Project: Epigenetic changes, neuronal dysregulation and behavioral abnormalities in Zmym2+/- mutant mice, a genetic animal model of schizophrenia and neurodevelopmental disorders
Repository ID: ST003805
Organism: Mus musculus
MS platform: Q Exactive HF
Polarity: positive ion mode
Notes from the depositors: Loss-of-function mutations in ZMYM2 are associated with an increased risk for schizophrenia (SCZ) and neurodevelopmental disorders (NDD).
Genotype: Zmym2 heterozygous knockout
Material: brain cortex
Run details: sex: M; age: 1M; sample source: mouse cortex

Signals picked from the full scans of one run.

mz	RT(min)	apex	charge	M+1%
216.086	15.65	6.1e5	-	-
100.076	15.66	2.2e6	-	-
141.001	15.66	3.0e5	-	-
123.056	15.66	2.8e5	-	-
198.186	15.67	1.7e6	-	-
214.093	15.67	2.6e5	-	-
125.987	15.70	9.1e5	-	-
118.087	15.70	7.8e5	-	-
141.959	15.73	1.1e6	-	-
125.987	15.73	9.7e5	-	-
118.065	15.73	3.0e5	-	-
100.076	15.73	2.1e6	-	-
74.097	15.74	1.2e6	-	-
124.087	15.74	4.8e5	-	-
146.165	15.76	1.4e6	-	-
141.001	15.76	3.0e5	-	-
100.076	15.77	2.2e6	-	-
125.987	15.77	9.6e5	-	-
141.959	15.77	1.1e6	-	-
124.087	15.77	4.6e5	-	-
100.076	15.78	2.1e6	-	-
141.001	15.79	3.1e5	-	-
118.065	15.79	2.9e5	-	-
198.186	15.80	1.8e6	-	-
125.987	15.80	9.5e5	-	-
247.167	15.80	5.9e5	-	-
100.076	15.80	2.1e6	1	6
141.959	15.81	1.1e6	-	-
100.076	15.84	2.1e6	-	-
74.097	15.84	1.2e6	-	-
216.086	15.86	6.4e5	-	-
182.985	15.87	1.3e6	-	-
118.065	15.87	2.9e5	-	-
141.959	15.88	1.2e6	-	-
125.987	15.88	9.7e5	-	-
74.097	15.88	1.2e6	-	-
118.087	15.88	8.2e5	-	-
124.087	15.88	4.8e5	-	-
100.076	15.89	2.1e6	-	-
123.056	15.89	2.7e5	-	-
231.116	15.90	7.4e5	-	-
146.165	15.91	1.5e6	-	-
74.097	15.91	1.2e6	-	-
114.067	15.91	9.0e5	-	-
247.167	15.91	5.7e5	-	-
100.076	15.91	2.1e6	-	-
196.170	15.91	1.0e6	-	-
216.086	15.93	6.6e5	-	-
123.056	15.93	2.6e5	-	-
100.076	15.95	2.1e6	-	-
196.170	15.96	9.5e5	-	-
